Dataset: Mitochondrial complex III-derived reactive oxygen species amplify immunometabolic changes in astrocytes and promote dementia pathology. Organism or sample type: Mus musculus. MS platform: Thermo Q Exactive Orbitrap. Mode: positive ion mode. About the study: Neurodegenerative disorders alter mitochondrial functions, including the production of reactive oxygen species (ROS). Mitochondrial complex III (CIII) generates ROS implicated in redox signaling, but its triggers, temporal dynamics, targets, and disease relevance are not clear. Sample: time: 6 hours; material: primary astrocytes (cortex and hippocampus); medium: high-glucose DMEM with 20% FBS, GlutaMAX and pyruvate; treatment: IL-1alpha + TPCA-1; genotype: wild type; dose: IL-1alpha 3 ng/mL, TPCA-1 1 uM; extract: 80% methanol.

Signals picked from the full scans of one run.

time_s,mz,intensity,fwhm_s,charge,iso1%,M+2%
790,174.076,3.5e4,55,-,-,-
790,250.093,3.3e4,16,-,-,-
790,212.104,3.0e4,20,-,-,-
792,225.072,2.9e5,31,-,-,-
792,589.008,1.7e5,15,-,-,-
792,608.003,1.1e5,13,1,37,-
792,532.973,9.2e4,15,-,-,-
792,709.790,8.5e4,12,-,-,-
792,224.087,5.6e4,22,-,-,-
792,181.028,5.4e4,21,-,-,-
792,735.571,5.3e4,26,-,-,-
792,214.099,4.0e4,30,-,-,-
792,360.139,3.7e4,10,-,-,-
792,136.056,3.2e4,17,-,-,-
793,631.019,1.9e5,15,1,28,23
793,124.024,1.5e5,27,-,-,-
793,207.078,1.3e5,28,-,-,-
793,709.933,8.9e4,13,-,-,-
793,333.057,8.8e4,23,-,-,-
793,668.974,8.2e4,15,1,27,-
793,164.067,4.7e4,21,-,-,-
793,644.974,3.8e4,21,-,-,-
793,191.066,3.0e4,6,-,-,-
794,166.051,2.9e5,37,1,10,10
794,183.061,2.7e5,27,-,-,-
794,589.991,2.7e5,15,1,25,14
794,551.952,1.2e5,17,1,27,-
794,366.096,9.6e4,15,-,-,-
794,813.682,9.1e4,25,-,-,-
794,259.113,8.8e4,36,-,-,-
794,788.614,7.8e4,27,1,46,-
794,362.155,6.2e4,17,-,-,-
794,332.073,5.3e4,11,-,-,-
794,621.317,4.9e4,11,-,-,-
794,545.958,4.1e4,23,-,-,-
794,398.068,4.1e4,8,-,-,-
794,321.058,3.3e4,11,-,-,-
794,213.094,3.0e4,16,-,-,-
794,645.958,3.0e4,11,-,-,-
794,220.118,2.9e4,63,-,-,-
795,194.084,4.1e5,52,1,12,6
795,760.583,1.8e5,27,1,53,27
795,389.345,1.5e5,402,-,-,-
795,348.070,1.1e5,17,-,-,-
795,262.050,5.5e4,20,-,-,-
795,139.086,4.2e4,214,-,-,-
795,318.129,4.0e4,32,-,-,-
795,137.059,3.8e4,36,-,-,-
795,140.107,3.8e4,322,-,-,-
795,787.666,3.7e4,22,-,-,-
795,184.061,3.4e4,49,-,-,-
795,621.442,3.4e4,12,-,-,-
795,256.165,3.2e4,54,-,-,-
795,811.601,3.2e4,13,-,-,-
795,226.073,3.1e4,16,-,-,-
795,188.115,3.0e4,12,-,-,-
795,113.034,2.9e4,76,-,-,-
796,710.076,9.2e4,18,-,-,-
796,199.180,5.9e4,75,-,-,-
796,375.223,5.5e4,13,-,-,-
796,185.059,4.6e4,23,-,-,-
796,298.114,4.6e4,12,-,-,-
796,380.165,4.6e4,25,-,-,-
796,825.900,4.5e4,26,-,-,-
796,155.118,4.4e4,117,-,-,-
796,703.573,3.4e4,21,-,-,-
796,159.113,3.1e4,86,-,-,-
796,337.171,3.0e4,24,-,-,-
796,471.146,3.0e4,15,-,-,-
798,567.061,2.8e5,13,1,18,-
798,359.084,1.3e5,12,-,-,-
798,734.568,1.1e5,26,-,-,-
798,912.003,1.0e5,16,1,29,-
798,284.052,4.9e4,12,-,-,-
798,768.030,4.2e4,14,-,-,-
798,266.042,3.4e4,10,-,-,-
798,255.097,3.3e4,68,-,-,-
798,199.107,3.3e4,96,-,-,-
798,667.168,3.1e4,7,-,-,-
798,195.036,2.9e4,46,-,-,-
799,665.038,9.8e4,17,-,-,-
799,810.599,5.2e4,23,-,-,-
799,97.028,5.2e4,16,-,-,-
799,118.082,4.8e4,38,-,-,-
799,814.685,4.5e4,25,-,-,-
799,302.063,4.2e4,15,-,-,-
799,364.065,3.5e4,16,-,-,-
800,261.036,3.8e5,16,1,7,-
800,278.063,3.5e5,15,1,8,-
800,205.154,2.4e5,22,-,-,-
800,239.138,2.4e5,196,-,-,-
800,225.015,2.3e5,12,-,-,-
800,243.026,2.3e5,14,-,-,-
800,127.039,1.7e5,17,-,-,-
800,207.005,6.0e4,12,-,-,-
800,502.986,4.3e4,20,-,-,-
800,538.082,4.2e4,12,-,-,-
800,120.090,4.1e4,357,-,-,-
800,206.102,3.3e4,152,-,-,-
800,790.001,3.2e4,10,-,-,-
800,222.055,3.1e4,23,-,-,-
800,178.108,3.0e4,146,-,-,-
800,536.164,2.9e4,164,-,-,-
801,309.165,3.7e5,25,1,14,-
801,589.043,3.4e5,17,1,17,-
801,283.018,1.6e5,15,-,-,-
801,334.124,6.9e4,12,-,-,-
801,207.124,2.9e4,192,-,-,-
801,933.974,2.9e4,15,-,-,-
803,291.118,1.1e5,20,-,-,-
803,809.009,5.2e4,14,-,-,-
804,195.122,4.1e4,224,-,-,-
804,195.005,3.3e4,48,-,-,-
805,611.025,5.9e4,16,-,-,-
806,184.181,3.2e4,97,-,-,-
806,234.060,3.1e4,11,-,-,-
808,744.081,3.0e5,15,1,28,7
808,426.990,1.5e5,15,-,-,-
808,448.972,3.1e4,11,-,-,-
808,468.004,2.9e4,10,-,-,-
809,529.986,1.6e5,13,-,-,-
810,460.866,3.4e4,19,-,-,-
813,433.886,4.2e4,16,-,-,-
813,645.130,4.1e4,16,-,-,-
814,358.875,1.1e5,19,-,-,-
814,438.841,1.1e5,15,-,-,-
814,336.893,1.0e5,19,-,-,-
814,416.859,7.6e4,18,-,-,-
814,118.082,4.6e4,25,-,-,-
814,353.920,4.3e4,17,-,-,-
814,460.822,4.1e4,15,-,-,-
814,359.930,3.3e4,54,-,-,-
814,358.934,3.2e4,58,-,-,-
814,278.909,3.1e4,13,-,-,-
815,177.050,2.0e5,13,-,-,-
815,134.045,1.7e5,15,-,-,-
815,416.872,1.1e5,28,-,-,-
816,414.883,3.1e5,23,1,15,-
816,436.865,1.6e5,22,1,14,-
816,627.199,8.7e4,17,1,27,-
816,199.032,7.2e4,10,-,-,-
816,295.996,6.0e4,15,-,-,-
816,338.901,4.6e4,19,-,-,-
816,185.128,3.3e4,30,-,-,-
818,357.933,2.3e5,59,-,-,-
818,176.037,1.7e5,14,-,-,-
818,375.114,4.7e4,19,-,-,-
819,263.087,1.8e5,13,-,-,-
820,274.014,2.4e5,16,1,7,-
820,369.249,1.0e5,25,1,22,-
820,202.071,6.7e4,32,-,-,-
820,292.009,3.2e4,14,-,-,-
823,426.006,6.9e4,16,-,-,-
824,298.187,1.5e5,18,1,14,-
824,657.122,8.4e4,16,-,-,-
824,319.113,4.1e4,15,-,-,-
824,367.100,3.6e4,11,-,-,-
824,308.108,3.3e4,28,-,-,-
824,233.059,3.0e4,15,-,-,-
825,147.113,1.7e5,19,-,-,-
825,179.128,8.8e4,25,-,-,-
825,320.217,5.6e4,20,-,-,-
825,306.075,5.3e4,15,-,-,-
825,118.082,4.9e4,28,-,-,-
825,651.114,4.5e4,15,-,-,-
825,274.103,3.5e4,13,-,-,-
825,70.570,3.1e4,14,-,-,-
827,357.249,3.0e5,23,1,23,-
827,161.128,1.0e5,20,-,-,-
827,340.080,9.1e4,13,-,-,-
827,733.103,7.2e4,15,1,61,45
827,324.085,4.7e4,14,-,-,-
827,94.045,4.6e4,14,-,-,-
827,831.080,4.1e4,10,-,-,-
827,262.050,3.8e4,18,-,-,-
828,366.096,2.6e5,14,-,-,-
828,509.154,8.2e4,14,-,-,-
828,276.118,5.3e4,10,-,-,-
828,821.130,4.5e4,13,-,-,-
828,248.142,4.0e4,14,-,-,-
828,323.077,3.6e4,14,-,-,-
829,249.071,9.4e4,13,-,-,-
829,588.073,7.4e4,14,-,-,-
829,270.058,5.1e4,25,-,-,-
829,613.199,3.9e4,14,-,-,-
830,192.050,2.1e5,14,-,-,-
832,204.026,1.4e5,14,-,-,-
832,228.026,9.0e4,14,-,-,-
832,799.150,5.6e4,14,-,-,-
832,481.105,4.7e4,19,-,-,-
832,843.114,3.1e4,13,-,-,-
833,262.091,9.7e4,15,-,-,-
833,556.137,5.7e4,14,-,-,-
833,347.972,5.3e4,17,-,-,-
833,304.024,5.2e4,13,-,-,-
833,426.904,4.8e4,17,-,-,-
833,182.021,3.1e4,10,-,-,-
834,404.922,1.1e5,18,-,-,-
834,140.994,7.6e4,14,-,-,-
834,271.990,3.9e4,13,-,-,-
